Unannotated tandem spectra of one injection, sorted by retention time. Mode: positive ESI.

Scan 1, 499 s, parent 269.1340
(161.0998, 71) (169.0987, 45) (187.1510, 55) (210.1488, 52) (211.1498, 99) (213.1355, 31) (213.1771, 66) (221.1196, 27) (235.1420, 37) (250.1696, 72) (251.1741, 100) (251.1869, 95) (253.1867, 38) (254.1414, 30)

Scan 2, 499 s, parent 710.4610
(137.0609, 62) (270.0732, 81) (277.1141, 49) (309.2908, 44) (315.1941, 45) (319.2233, 48) (339.2928, 67) (547.3889, 39) (651.4772, 55) (652.4495, 52) (653.4713, 61) (669.4491, 100) (670.4518, 51) (672.3604, 58)

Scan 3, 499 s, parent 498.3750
(236.1271, 6) (236.1467, 17) (237.1535, 9) (276.9559, 4) (345.2410, 3) (364.0528, 3) (402.3227, 3) (425.7967, 5) (461.2988, 6) (480.3684, 29) (481.3641, 11) (482.3668, 4) (482.3861, 3) (498.3783, 100)

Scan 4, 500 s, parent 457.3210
(187.0741, 8) (191.0694, 13) (203.0700, 14) (283.1685, 34) (284.1734, 10) (301.1805, 57) (302.1819, 10) (337.2170, 6) (355.2148, 7) (355.2314, 12) (407.2942, 44) (408.2976, 10) (425.3056, 100) (426.3091, 28)

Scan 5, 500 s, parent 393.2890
(121.0939, 47) (157.1032, 24) (172.1221, 26) (227.1446, 30) (233.1927, 45) (237.1562, 31) (267.1698, 27) (283.2404, 44) (293.2267, 35) (311.2370, 33) (365.3114, 28) (375.2988, 100) (376.3177, 29) (377.3251, 63)

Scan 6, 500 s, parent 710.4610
(163.1613, 20) (202.1584, 20) (270.0718, 41) (274.0893, 18) (317.1170, 20) (326.2586, 29) (377.3200, 32) (380.2934, 19) (651.4544, 55) (653.4897, 24) (664.4424, 25) (669.4340, 37) (670.4557, 28) (672.3656, 100)

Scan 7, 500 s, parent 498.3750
(143.0838, 5) (170.1555, 3) (236.1464, 27) (237.1536, 10) (301.1786, 5) (457.3107, 5) (458.2584, 4) (461.2997, 5) (480.3329, 5) (480.3652, 56) (481.3804, 16) (482.3632, 5) (482.3881, 7) (498.3741, 100)

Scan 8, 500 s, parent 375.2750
(158.0987, 28) (183.1179, 38) (195.1127, 10) (197.1315, 16) (223.1487, 14) (225.1673, 15) (237.1772, 12) (249.1657, 32) (250.1696, 30) (251.1776, 100) (252.1855, 36) (253.1921, 13) (293.2224, 46) (307.2473, 13)

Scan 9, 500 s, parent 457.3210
(187.0752, 18) (191.0673, 18) (193.0890, 11) (203.0699, 14) (283.1689, 53) (284.1708, 10) (301.1783, 72) (355.2283, 25) (383.2982, 13) (407.2934, 52) (408.2975, 12) (425.3058, 100) (426.3016, 25) (457.3233, 51)

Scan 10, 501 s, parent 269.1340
(143.0798, 19) (158.1034, 11) (197.1269, 20) (201.2254, 12) (209.1259, 42) (220.1089, 14) (223.1447, 25) (224.1210, 100) (225.0679, 14) (239.1433, 48) (239.1766, 19) (250.1669, 15) (251.1822, 48) (252.0360, 15)

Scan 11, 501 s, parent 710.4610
(135.1133, 25) (272.0737, 32) (315.1421, 25) (317.2206, 26) (318.1577, 29) (603.2515, 25) (609.3326, 42) (648.4651, 30) (651.4617, 100) (652.4527, 40) (653.4706, 47) (667.3963, 25) (672.3686, 86) (710.4666, 40)

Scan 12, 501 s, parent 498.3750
(144.1003, 4) (161.1367, 3) (236.1501, 37) (415.3010, 8) (421.3008, 5) (456.3492, 8) (465.2971, 3) (480.3696, 57) (481.3409, 8) (481.3771, 13) (481.5146, 3) (482.3838, 3) (483.3926, 3) (498.3799, 100)

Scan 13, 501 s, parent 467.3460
(279.1743, 1) (337.2123, 1) (391.3117, 1) (395.2837, 1) (395.2980, 2) (396.3033, 1) (403.3054, 1) (420.2989, 1) (427.3365, 1) (429.2794, 3) (430.2719, 1) (435.3246, 11) (436.3261, 4) (467.3510, 100)

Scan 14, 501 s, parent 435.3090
(69.0699, 23) (197.1298, 41) (239.1373, 45) (251.1378, 25) (253.1583, 29) (277.1558, 36) (278.1692, 40) (279.1733, 61) (280.1741, 25) (283.1657, 39) (309.1929, 23) (403.2964, 45) (404.3073, 100) (420.3022, 38)

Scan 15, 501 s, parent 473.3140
(305.1255, 17) (306.1476, 5) (361.1916, 100) (362.1834, 8) (362.1990, 13) (417.2572, 33) (418.2604, 10) (419.2678, 3) (473.3134, 6)

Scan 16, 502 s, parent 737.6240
(91.0537, 4) (180.0705, 4) (311.3005, 9) (318.3024, 25) (351.2509, 21) (354.2659, 7) (373.3178, 4) (395.1982, 5) (407.2774, 5) (409.2851, 8) (409.3007, 20) (456.3726, 4) (599.4980, 100) (737.6130, 9)

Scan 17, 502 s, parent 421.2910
(157.1027, 29) (235.1389, 27) (237.1277, 28) (239.1401, 27) (258.1468, 33) (281.1850, 27) (297.1839, 39) (321.2448, 38) (363.2705, 51) (367.2627, 35) (389.2819, 95) (390.2783, 25) (391.2977, 100) (405.3128, 53)

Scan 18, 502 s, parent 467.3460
(83.0879, 1) (265.1541, 1) (271.1722, 1) (278.1647, 1) (395.2949, 2) (396.2955, 1) (403.3040, 1) (404.3043, 1) (429.2767, 6) (430.2772, 1) (435.3283, 12) (436.3256, 3) (436.3438, 1) (467.3519, 100)

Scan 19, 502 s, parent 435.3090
(107.0865, 14) (185.0954, 18) (197.1325, 32) (239.1630, 16) (278.1649, 14) (279.1702, 24) (280.1659, 12) (309.1830, 33) (310.1925, 21) (311.2005, 17) (403.2978, 52) (404.3066, 100) (405.3132, 15) (407.2953, 16)

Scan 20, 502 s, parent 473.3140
(145.0898, 4) (249.0721, 3) (305.1236, 12) (361.1911, 100) (361.3724, 4) (362.1958, 21) (363.1981, 4) (403.3270, 4) (417.2530, 41) (418.2652, 8) (419.2534, 3) (473.3123, 10)

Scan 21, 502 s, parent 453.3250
(187.1101, 42) (247.1492, 15) (271.1628, 15) (297.1817, 21) (341.2485, 15) (389.2732, 15) (391.2823, 16) (421.3099, 100) (422.3168, 16) (423.3283, 34) (424.3145, 16) (425.3039, 19) (437.3399, 25) (453.3310, 70)

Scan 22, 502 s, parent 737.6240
(268.2503, 4) (318.2920, 12) (318.3099, 11) (351.2473, 3) (362.1129, 9) (401.2375, 4) (409.2992, 7) (430.3468, 4) (550.3658, 8) (599.5058, 100) (699.3342, 9) (699.3649, 4) (700.3589, 5) (737.6175, 9)

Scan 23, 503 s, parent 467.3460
(223.1081, 1) (251.1441, 1) (341.2134, 1) (392.3126, 1) (395.2824, 2) (395.3046, 1) (403.2966, 1) (404.2972, 1) (427.2263, 1) (429.2768, 10) (435.3192, 7) (435.3427, 3) (436.3315, 3) (467.3506, 100)

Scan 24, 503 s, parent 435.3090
(183.1140, 22) (197.1353, 40) (213.1260, 18) (262.1367, 34) (273.1578, 20) (277.1584, 28) (279.1713, 93) (288.2466, 27) (309.1855, 59) (319.2360, 22) (403.2969, 100) (404.3004, 45) (405.3027, 40) (405.3198, 51)

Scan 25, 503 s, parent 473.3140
(105.0747, 8) (249.0642, 7) (305.1357, 23) (321.9429, 5) (333.1827, 5) (361.1915, 100) (361.4411, 8) (362.1940, 28) (401.3166, 7) (416.1936, 9) (417.2579, 40) (418.2560, 7) (431.2914, 5) (473.3076, 7)

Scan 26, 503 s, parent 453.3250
(138.1305, 33) (187.1138, 29) (249.1655, 15) (297.1803, 16) (341.2508, 21) (391.3008, 16) (405.3033, 19) (405.3207, 18) (415.2287, 18) (421.3085, 24) (422.3164, 19) (423.3230, 100) (424.3315, 31) (435.3319, 14)

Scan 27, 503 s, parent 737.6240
(250.0368, 6) (300.2926, 4) (306.2782, 6) (318.2984, 8) (337.1715, 6) (352.2524, 4) (461.3288, 4) (493.3908, 8) (520.3582, 4) (597.4891, 5) (599.4970, 100) (599.5234, 36) (695.6219, 6) (720.6357, 5)

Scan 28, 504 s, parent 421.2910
(177.1573, 14) (219.1451, 16) (221.1364, 16) (225.1225, 26) (247.1549, 18) (279.1825, 24) (296.1743, 18) (297.1859, 21) (298.1908, 23) (389.2766, 27) (389.2967, 20) (391.2951, 100) (392.3065, 31) (405.3006, 25)

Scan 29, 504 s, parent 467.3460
(187.1117, 2) (201.1267, 1) (365.2820, 2) (395.3002, 4) (409.3171, 2) (420.3001, 2) (427.2185, 2) (429.2751, 12) (430.2712, 2) (430.3014, 2) (435.3138, 3) (435.3341, 6) (436.3253, 2) (467.3522, 100)

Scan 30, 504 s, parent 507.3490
(111.0800, 3) (150.0453, 5) (152.0435, 5) (255.1822, 4) (283.0460, 8) (284.0494, 7) (300.1333, 4) (328.9704, 6) (360.2367, 4) (421.3074, 4) (465.3349, 5) (467.4597, 6) (482.3728, 7) (507.3426, 100)

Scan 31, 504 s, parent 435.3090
(85.0672, 39) (209.1343, 39) (218.1228, 48) (251.1839, 49) (257.1407, 41) (263.1426, 49) (277.1606, 41) (279.1879, 52) (310.1921, 38) (403.2985, 41) (404.3045, 100) (405.3012, 53) (405.3187, 34) (406.2970, 35)

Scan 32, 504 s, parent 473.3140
(86.0979, 14) (150.0265, 18) (305.1325, 39) (309.2568, 29) (319.1689, 19) (343.0158, 14) (361.1858, 100) (363.2047, 60) (401.3185, 69) (417.2493, 30) (431.2714, 13) (433.2917, 23) (433.3245, 13) (445.3109, 27)

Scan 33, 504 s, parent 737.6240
(121.1045, 8) (164.0021, 4) (300.2964, 5) (318.2963, 13) (321.2959, 7) (326.0695, 5) (368.3437, 5) (376.3185, 6) (401.2203, 5) (403.2403, 4) (568.5497, 5) (599.5033, 100) (600.5145, 7) (698.4338, 11)

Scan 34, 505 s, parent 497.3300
(236.1494, 28) (244.2815, 6) (420.9500, 6) (421.3073, 100) (422.3116, 43) (465.2962, 68) (466.3026, 23) (478.3327, 6) (479.3341, 5) (480.3474, 8) (480.3687, 21) (481.3664, 17) (482.3757, 6) (497.3275, 62)

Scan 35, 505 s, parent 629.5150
(117.0267, 26) (161.1239, 22) (295.0362, 23) (351.2515, 100) (377.3133, 21) (389.2150, 23) (480.0679, 32) (591.2453, 23) (597.0847, 32) (597.4336, 52) (597.4611, 37) (611.4416, 38) (611.4703, 20) (612.4749, 21)

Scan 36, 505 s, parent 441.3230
(135.1155, 17) (171.0819, 19) (177.1697, 22) (203.0996, 25) (213.1224, 21) (255.1820, 28) (284.1955, 18) (301.1859, 18) (333.2502, 23) (397.3072, 100) (401.3159, 18) (407.4366, 28) (409.3067, 32) (425.3125, 19)

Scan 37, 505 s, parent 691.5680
(163.0925, 32) (238.2145, 26) (251.1774, 23) (253.1940, 21) (276.2661, 100) (294.2675, 20) (314.2829, 30) (353.0128, 20) (353.2300, 20) (409.2594, 26) (468.4764, 90) (496.4591, 61) (591.3918, 48) (655.4535, 21)

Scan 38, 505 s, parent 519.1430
(147.0687, 10) (223.0600, 9) (236.1570, 8) (265.0171, 7) (281.0511, 100) (282.0479, 15) (283.0451, 13) (327.9733, 9) (415.0486, 9) (433.2902, 7) (467.4662, 9) (477.3282, 8) (478.3353, 16) (481.3366, 11)

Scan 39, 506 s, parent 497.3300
(236.1468, 33) (237.1553, 8) (393.2899, 4) (421.3066, 100) (422.3139, 45) (465.2975, 72) (466.2947, 36) (466.3344, 3) (466.4638, 4) (480.3616, 15) (480.3804, 9) (481.3821, 5) (482.3705, 6) (497.3271, 65)

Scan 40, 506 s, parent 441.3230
(227.1014, 18) (239.1872, 39) (249.1733, 25) (255.2133, 26) (259.8782, 35) (275.1729, 100) (298.1807, 32) (309.2403, 18) (326.2531, 18) (369.3055, 23) (369.3204, 29) (397.3144, 27) (423.3195, 21) (425.2978, 28)

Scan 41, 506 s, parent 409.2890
(151.0749, 100) (163.1451, 38) (165.0881, 27) (176.0805, 32) (189.0910, 55) (191.1089, 68) (191.1828, 30) (206.1300, 56) (218.1296, 37) (273.2263, 30) (286.1931, 28) (318.8824, 28) (364.3106, 34) (392.2971, 27)

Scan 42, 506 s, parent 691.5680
(262.2454, 37) (276.1625, 43) (280.1184, 45) (291.1381, 35) (353.2336, 58) (372.3250, 58) (374.1502, 42) (377.3121, 37) (409.2437, 42) (437.3301, 66) (496.4561, 43) (549.4891, 100) (551.4830, 36) (651.5526, 87)

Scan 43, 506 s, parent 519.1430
(184.0707, 36) (207.0359, 23) (281.0471, 100) (282.0446, 27) (282.0644, 28) (409.3074, 40) (417.3099, 53) (433.2985, 83) (434.2956, 36) (477.3418, 37) (478.3515, 60) (479.3028, 34) (479.3195, 74) (480.3196, 29)

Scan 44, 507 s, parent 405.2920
(177.1250, 32) (183.1209, 50) (185.1381, 46) (197.1309, 84) (203.0975, 37) (233.1350, 93) (247.1540, 53) (249.1582, 46) (249.1691, 32) (251.1799, 47) (283.1711, 33) (315.2113, 48) (363.1691, 100) (373.2856, 63)

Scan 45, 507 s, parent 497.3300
(89.0584, 6) (179.1426, 3) (236.1345, 4) (236.1502, 24) (421.3068, 100) (422.3156, 20) (423.3151, 3) (465.2981, 75) (466.2981, 24) (467.2902, 3) (480.3372, 8) (480.3709, 26) (480.5042, 4) (481.3735, 8)

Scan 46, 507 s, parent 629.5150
(135.0153, 16) (195.0648, 26) (227.1306, 17) (265.1799, 24) (319.2167, 14) (349.2031, 36) (351.2514, 100) (352.2584, 76) (377.3327, 15) (393.3028, 14) (543.7277, 25) (597.4411, 67) (598.4455, 32) (611.4451, 17)

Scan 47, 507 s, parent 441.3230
(191.1380, 45) (275.1793, 93) (305.1669, 56) (309.2498, 87) (319.1699, 60) (319.1827, 100) (343.3863, 61) (353.2989, 78) (369.2650, 73) (373.0675, 54) (400.9781, 54) (403.2602, 91) (425.2985, 67) (427.2883, 75)

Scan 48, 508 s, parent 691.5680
(102.1280, 25) (187.1590, 30) (299.0811, 49) (315.0436, 46) (317.1063, 52) (395.2787, 57) (409.2420, 71) (454.2057, 37) (456.3317, 29) (514.4540, 33) (550.4866, 84) (552.4988, 100) (577.1934, 33) (689.5314, 29)

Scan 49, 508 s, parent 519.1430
(417.2965, 4) (433.2872, 9) (434.2955, 4) (435.3115, 4) (477.3372, 100) (478.3406, 37) (479.3005, 6) (479.3377, 5)

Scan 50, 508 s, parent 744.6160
(102.1291, 8) (251.1739, 15) (601.5162, 7) (603.5337, 73) (604.5300, 42) (605.5451, 12) (685.4998, 100) (686.5059, 74) (687.4916, 6) (705.6151, 8) (706.4020, 28) (706.4378, 12) (706.7656, 6) (707.5340, 6)

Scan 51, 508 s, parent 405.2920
(79.0579, 40) (157.1052, 32) (183.1172, 20) (221.1281, 35) (222.1361, 21) (235.1509, 46) (247.1453, 27) (249.1608, 100) (251.1771, 34) (253.1561, 61) (283.1638, 35) (289.1885, 26) (373.2829, 32) (375.3080, 36)

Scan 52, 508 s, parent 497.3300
(149.0245, 15) (236.1459, 63) (410.3086, 17) (421.3012, 100) (421.3201, 60) (422.3122, 15) (455.3051, 25) (465.3014, 56) (466.2910, 19) (467.3180, 19) (480.3679, 77) (481.3650, 22) (481.3918, 15) (497.3313, 62)

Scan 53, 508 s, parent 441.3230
(83.0805, 100) (105.0711, 46) (119.0817, 37) (149.1306, 37) (179.1423, 34) (184.0712, 33) (191.1030, 71) (205.1223, 36) (221.0896, 42) (329.1505, 30) (387.1953, 36) (403.1518, 29) (424.3390, 46) (428.2658, 33)

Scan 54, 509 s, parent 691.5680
(73.0650, 32) (238.1140, 34) (283.0451, 32) (310.2876, 34) (317.0970, 32) (339.2509, 53) (353.2246, 42) (535.3082, 32) (549.4803, 48) (550.4891, 32) (551.4956, 100) (576.7382, 33) (607.4448, 40) (634.4732, 32)

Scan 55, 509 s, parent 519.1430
(433.2993, 4) (459.3264, 3) (477.3331, 100) (478.3394, 32) (479.3374, 7)

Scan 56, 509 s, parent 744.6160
(102.1277, 3) (413.3138, 4) (463.3360, 3) (603.5339, 24) (604.5427, 12) (605.5607, 5) (685.5039, 100) (686.4984, 25) (686.5341, 5) (687.5030, 6) (706.4081, 49) (707.3878, 3)

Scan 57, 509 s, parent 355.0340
(103.0711, 32) (123.1167, 23) (149.1347, 24) (214.8960, 27) (244.2220, 20) (268.0030, 86) (269.1961, 25) (285.0905, 18) (289.1123, 21) (313.3028, 21) (313.3217, 100) (313.3404, 50) (315.1083, 47) (316.0266, 22)

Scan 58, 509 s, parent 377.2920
(157.1011, 22) (171.1192, 20) (183.1163, 81) (185.1351, 25) (211.1479, 21) (213.1647, 19) (251.1790, 100) (252.1866, 92) (253.1920, 73) (267.2024, 27) (283.2412, 27) (293.2248, 69) (307.2421, 23) (308.2447, 19)

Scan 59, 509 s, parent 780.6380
(86.0956, 8) (124.9922, 3) (146.9818, 6) (184.0735, 100) (185.0767, 6) (575.5036, 10) (597.4818, 61) (598.4897, 28) (599.4849, 5) (721.4804, 39) (722.4648, 18) (722.4928, 14) (723.4955, 5)

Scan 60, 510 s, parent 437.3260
(83.0840, 14) (195.1165, 22) (250.1689, 16) (263.1563, 45) (275.2376, 21) (311.1861, 23) (311.2033, 16) (365.2730, 84) (365.2965, 64) (366.2862, 79) (398.2313, 29) (405.3113, 100) (405.3333, 18) (406.3116, 27)

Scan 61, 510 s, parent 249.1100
(124.0376, 12) (157.1026, 31) (181.1004, 32) (192.0817, 20) (193.0990, 15) (195.0986, 18) (195.1130, 26) (196.1226, 11) (207.1174, 100) (209.1310, 22) (219.1161, 21) (220.1196, 37) (221.1312, 11) (234.1397, 39)

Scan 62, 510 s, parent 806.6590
(324.2968, 6) (441.2437, 7) (504.3592, 9) (524.3015, 6) (601.5275, 11) (611.5869, 13) (623.4962, 100) (624.5015, 39) (703.4926, 6) (747.4626, 17) (747.4882, 46) (747.5295, 9) (748.4935, 36) (749.4952, 9)

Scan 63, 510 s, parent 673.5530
(321.2374, 74) (337.2270, 100) (375.2593, 42) (377.2623, 34) (377.3114, 51) (378.2709, 87) (379.2799, 35) (392.2510, 59) (393.2593, 31) (395.2811, 55) (571.3707, 53) (611.4666, 35) (655.5305, 80) (671.4760, 92)

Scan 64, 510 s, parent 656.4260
(133.0844, 6) (252.1857, 5) (253.1885, 6) (280.0641, 10) (280.0784, 12) (351.2662, 7) (377.2086, 5) (377.2222, 18) (377.3187, 34) (379.3217, 5) (381.2577, 100) (598.4468, 5) (599.4086, 6) (599.4635, 61)

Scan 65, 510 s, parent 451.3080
(243.1369, 28) (263.1546, 21) (265.1649, 25) (265.2059, 22) (295.1730, 21) (328.1985, 100) (328.2162, 26) (329.2054, 21) (393.2771, 28) (395.2945, 42) (421.3115, 35) (421.3367, 37) (422.2908, 23) (422.3167, 71)

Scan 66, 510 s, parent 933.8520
(127.0384, 6) (319.2250, 30) (355.2791, 9) (371.1740, 5) (477.3351, 48) (478.3381, 36) (479.3394, 11) (482.3030, 7) (637.4792, 100) (638.4756, 49) (639.4960, 10) (655.3167, 9) (656.4898, 7) (917.7409, 12)

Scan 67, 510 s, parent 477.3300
(79.0538, 1) (109.0984, 1) (275.1756, 3) (276.0958, 1) (401.3196, 3) (405.1135, 1) (427.2891, 2) (431.1395, 2) (433.1775, 1) (440.2201, 1) (445.3120, 2) (459.3142, 4) (460.3274, 2) (477.3335, 100)

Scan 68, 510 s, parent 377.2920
(183.1181, 49) (185.1296, 40) (209.1308, 15) (211.1511, 28) (213.1632, 15) (223.1502, 15) (227.1803, 21) (237.1648, 18) (251.1778, 100) (252.1856, 41) (253.1960, 49) (283.2389, 27) (293.2258, 88) (307.2372, 30)

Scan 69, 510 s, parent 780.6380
(86.0973, 5) (124.9996, 6) (184.0730, 100) (185.0761, 5) (575.5052, 9) (597.4849, 45) (598.4919, 17) (599.4847, 3) (721.4742, 27) (722.4773, 9)

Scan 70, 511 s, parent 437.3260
(189.0899, 19) (247.1534, 20) (248.1537, 25) (249.1601, 62) (311.2024, 23) (318.2300, 19) (365.2831, 100) (366.2942, 22) (367.2917, 26) (373.2909, 20) (405.2848, 30) (405.3144, 99) (406.3165, 31) (409.3050, 61)

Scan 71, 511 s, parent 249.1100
(157.0997, 40) (179.0853, 13) (181.1015, 34) (194.1119, 15) (195.1168, 42) (205.0991, 17) (207.1174, 100) (208.1260, 12) (209.1329, 15) (220.1247, 15) (221.1328, 13) (233.1306, 13) (234.1297, 49) (234.1454, 49)

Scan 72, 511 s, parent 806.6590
(601.5126, 10) (601.5339, 5) (602.5103, 8) (623.5032, 100) (624.5077, 30) (625.5055, 5) (626.5115, 3) (747.4901, 55) (748.4586, 4) (748.4988, 28)

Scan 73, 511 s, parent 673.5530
(281.0592, 33) (296.1104, 29) (336.2289, 20) (337.2337, 74) (375.2477, 17) (393.2568, 100) (520.1957, 20) (608.4888, 48) (611.4584, 40) (633.4387, 19) (671.4906, 32)

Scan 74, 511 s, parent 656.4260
(232.0881, 7) (251.1826, 17) (280.0817, 41) (293.2253, 14) (307.2462, 8) (370.3264, 7) (377.2312, 35) (377.3256, 64) (378.2355, 8) (378.3223, 12) (381.2603, 100) (599.4550, 28) (601.3412, 12) (605.3585, 11)

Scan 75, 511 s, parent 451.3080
(135.0774, 29) (203.1044, 31) (295.1639, 14) (297.1841, 16) (305.2052, 14) (328.2051, 100) (329.2123, 14) (396.3015, 14) (409.3078, 79) (410.3019, 49) (421.3087, 81) (422.2973, 15) (422.3148, 30) (423.3098, 15)

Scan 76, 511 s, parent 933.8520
(273.1764, 4) (301.2274, 4) (319.2256, 10) (373.2328, 3) (477.3365, 6) (478.3388, 9) (636.4607, 9) (637.4801, 100) (638.4780, 25) (638.5065, 18) (639.4770, 4) (651.4626, 5) (653.4581, 12) (931.7006, 4)

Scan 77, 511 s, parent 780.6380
(86.0965, 6) (124.9985, 5) (146.9824, 5) (184.0734, 100) (185.0757, 5) (575.4952, 9) (575.5214, 6) (576.5041, 5) (597.4828, 44) (598.4873, 24) (721.4771, 28) (722.4804, 12)

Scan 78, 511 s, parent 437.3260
(183.1190, 13) (189.0934, 20) (246.1627, 19) (248.1561, 16) (249.1212, 15) (249.1633, 15) (279.1762, 37) (283.1714, 13) (311.2052, 15) (365.2812, 100) (366.2902, 13) (367.2994, 14) (405.3092, 33) (409.3091, 70)

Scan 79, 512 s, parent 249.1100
(124.0881, 18) (125.0906, 21) (155.0835, 27) (157.1027, 47) (192.0148, 21) (195.1163, 100) (207.1182, 48) (208.1211, 16) (209.1301, 23) (219.1162, 20) (221.1292, 18) (222.1407, 25) (234.1384, 33) (237.1624, 44)

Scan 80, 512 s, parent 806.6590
(86.0966, 4) (146.9787, 4) (428.1330, 5) (433.1814, 3) (601.5225, 17) (602.5128, 3) (623.5023, 100) (624.4966, 41) (624.5292, 16) (624.8484, 4) (625.5132, 14) (747.4941, 73) (748.4973, 28) (749.4904, 5)

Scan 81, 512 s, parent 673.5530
(263.2277, 17) (319.2239, 24) (337.2311, 100) (375.2512, 16) (383.2204, 21) (393.2585, 67) (394.2595, 20) (609.4203, 15) (611.4769, 16)

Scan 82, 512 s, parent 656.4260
(175.1165, 10) (253.1926, 9) (280.0833, 10) (281.0795, 9) (282.0777, 20) (351.2481, 12) (377.2176, 10) (377.2340, 11) (377.3212, 28) (381.2610, 100) (599.4390, 9) (599.4709, 32) (615.3704, 18) (616.3703, 8)

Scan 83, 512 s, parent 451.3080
(173.1342, 20) (240.1420, 15) (267.1877, 44) (295.1672, 28) (328.2033, 80) (329.2130, 66) (349.3038, 21) (395.2888, 19) (396.0784, 24) (409.3102, 100) (410.3081, 31) (421.3004, 84) (421.3315, 16) (422.3234, 24)

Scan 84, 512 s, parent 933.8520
(139.1118, 3) (293.2052, 4) (301.2097, 3) (308.3022, 4) (319.2078, 4) (319.2269, 5) (478.3378, 6) (498.1724, 8) (637.4757, 100) (638.4717, 19) (638.5007, 19) (639.5004, 8) (747.5142, 7)

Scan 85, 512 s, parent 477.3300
(95.0828, 3) (145.0208, 6) (205.1103, 2) (319.1593, 5) (333.1835, 2) (415.2810, 2) (435.0619, 2) (435.3223, 36) (436.3277, 25) (437.3387, 9) (440.3560, 4) (445.3155, 2) (448.3152, 2) (477.3347, 100)

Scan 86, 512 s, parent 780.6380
(86.0969, 10) (124.9951, 3) (146.9809, 4) (184.0733, 100) (185.0767, 6) (575.5005, 9) (576.4963, 4) (597.4843, 56) (598.4858, 25) (599.4844, 3) (721.4767, 39) (722.4822, 10) (723.5009, 4)

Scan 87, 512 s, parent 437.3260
(95.0842, 23) (173.0907, 24) (179.0861, 17) (247.1491, 35) (253.1609, 22) (285.1854, 22) (311.2013, 25) (365.2851, 37) (366.2840, 17) (377.2807, 46) (379.3011, 20) (396.2564, 19) (405.3187, 43) (409.3110, 100)

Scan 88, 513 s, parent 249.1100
(81.0691, 41) (124.0887, 36) (125.0885, 72) (157.1039, 25) (169.1049, 24) (181.1028, 22) (183.1139, 32) (195.1154, 100) (207.0312, 32) (207.1277, 51) (209.1289, 28) (224.1508, 29) (236.1617, 27) (237.1578, 36)

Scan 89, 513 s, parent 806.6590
(601.5170, 12) (602.5023, 3) (602.5310, 3) (623.4443, 4) (623.4966, 100) (624.5013, 37) (625.5056, 8) (747.4923, 45) (748.4971, 21) (749.4990, 6)

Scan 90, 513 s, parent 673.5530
(335.2254, 41) (337.2333, 100) (338.2387, 34) (375.2362, 35) (375.2593, 29) (393.2583, 98) (615.4620, 33) (633.4776, 25) (671.4808, 42)

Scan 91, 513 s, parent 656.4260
(109.0937, 17) (282.0774, 55) (317.2133, 33) (377.2173, 18) (377.2328, 22) (377.3172, 29) (377.3348, 32) (381.2564, 100) (543.3790, 16) (597.4456, 29) (599.4590, 19) (615.3513, 38) (616.3627, 32) (621.5526, 15)

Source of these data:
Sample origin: Lecanicillium psalliotae
MS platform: Xevo TQ MS
Strain: H35
Medium: oats
Study: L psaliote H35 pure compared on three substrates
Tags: Hyperparasite fungi
MassIVE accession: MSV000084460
